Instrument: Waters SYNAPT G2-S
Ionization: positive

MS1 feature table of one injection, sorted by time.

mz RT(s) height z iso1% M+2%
292.191 1736 1.3e3 - - -
139.040 1736 1.2e3 - - -
225.148 1739 1.7e4 - - -
346.309 1739 8.3e3 - - -
249.184 1739 4.6e3 - - -
231.174 1739 3.7e3 - - -
279.093 1739 1.9e3 - - -
621.330 1739 1.7e3 - - -
119.086 1739 1.6e3 - - -
133.102 1739 1.5e3 - - -
303.169 1739 1.3e3 - - -
280.190 1741 2.6e3 - - -
171.119 1741 1.8e3 - - -
159.117 1741 1.5e3 - - -
376.258 1742 2.5e4 1 23 -
250.179 1742 4.7e3 - - -
253.143 1742 4.2e3 - - -
234.185 1742 2.0e3 - - -
295.209 1742 2.0e3 - - -
307.189 1742 1.6e3 - - -
81.070 1742 1.4e3 - - -
316.188 1742 1.4e3 - - -
147.117 1742 1.3e3 - - -
158.154 1744 1.7e4 - - -
185.117 1744 8.2e3 - - -
293.135 1744 6.9e3 - - -
348.324 1744 5.7e3 - - -
105.070 1744 5.3e3 - - -
237.232 1744 4.1e3 - - -
207.032 1744 1.6e3 - - -
233.154 1744 1.6e3 - - -
223.063 1744 1.5e3 - - -
313.181 1744 1.3e3 - - -
99.081 1744 1.2e3 - - -
195.138 1746 2.9e3 - - -
636.354 1746 1.7e3 - - -
215.127 1746 1.6e3 - - -
213.149 1746 1.6e3 - - -
343.186 1746 1.5e3 - - -
167.143 1746 1.3e3 - - -
135.081 1746 1.3e3 - - -
209.153 1748 2.3e4 1 17 -
98.985 1748 7.4e3 - - -
212.201 1748 6.3e3 1 14 -
174.992 1748 5.7e3 - - -
250.999 1748 4.4e3 - - -
115.076 1748 2.6e3 - - -
252.997 1748 2.5e3 - - -
442.209 1748 2.3e3 - - -
176.989 1748 2.0e3 - - -
249.146 1748 1.6e3 - - -
454.208 1748 1.6e3 - - -
331.215 1748 1.5e3 - - -
193.122 1748 1.2e3 - - -
227.163 1748 1.2e3 - - -
297.216 1750 8.7e3 - - -
252.196 1750 3.2e3 - - -
269.174 1750 3.2e3 - - -
267.194 1750 1.9e3 - - -
329.004 1750 1.8e3 - - -
189.164 1750 1.4e3 - - -
307.187 1750 1.2e3 - - -
123.081 1753 2.6e3 - - -
467.196 1753 1.8e3 - - -
310.201 1754 3.3e4 1 16 -
308.206 1754 7.5e3 - - -
309.205 1754 5.6e3 - - -
219.174 1754 5.1e3 - - -
187.148 1754 3.6e3 1 19 -
277.179 1754 2.8e3 - - -
191.180 1754 2.6e3 - - -
153.091 1754 2.3e3 - - -
121.102 1754 1.9e3 - - -
161.133 1754 1.6e3 - - -
323.182 1754 1.4e3 - - -
145.101 1754 1.3e3 - - -
283.261 1754 1.3e3 - - -
123.117 1754 1.2e3 - - -
161.096 1756 4.8e3 - - -
165.055 1756 4.8e3 - - -
219.137 1756 2.6e3 - - -
95.086 1756 2.1e3 - - -
203.106 1756 1.8e3 - - -
107.086 1756 1.5e3 - - -
337.234 1756 1.3e3 - - -
454.245 1758 2.6e4 1 25 10
459.200 1758 1.8e4 - - -
265.179 1758 1.3e4 1 20 -
171.138 1758 6.8e3 - - -
109.102 1758 4.1e3 - - -
347.075 1758 2.3e3 - - -
211.169 1758 2.2e3 - - -
143.107 1758 2.1e3 - - -
333.166 1758 1.9e3 - - -
149.133 1758 1.8e3 - - -
135.117 1758 1.6e3 - - -
470.239 1758 1.6e3 - - -
209.118 1758 1.5e3 - - -
606.344 1758 1.3e3 1 35 -
453.214 1758 1.2e3 - - -
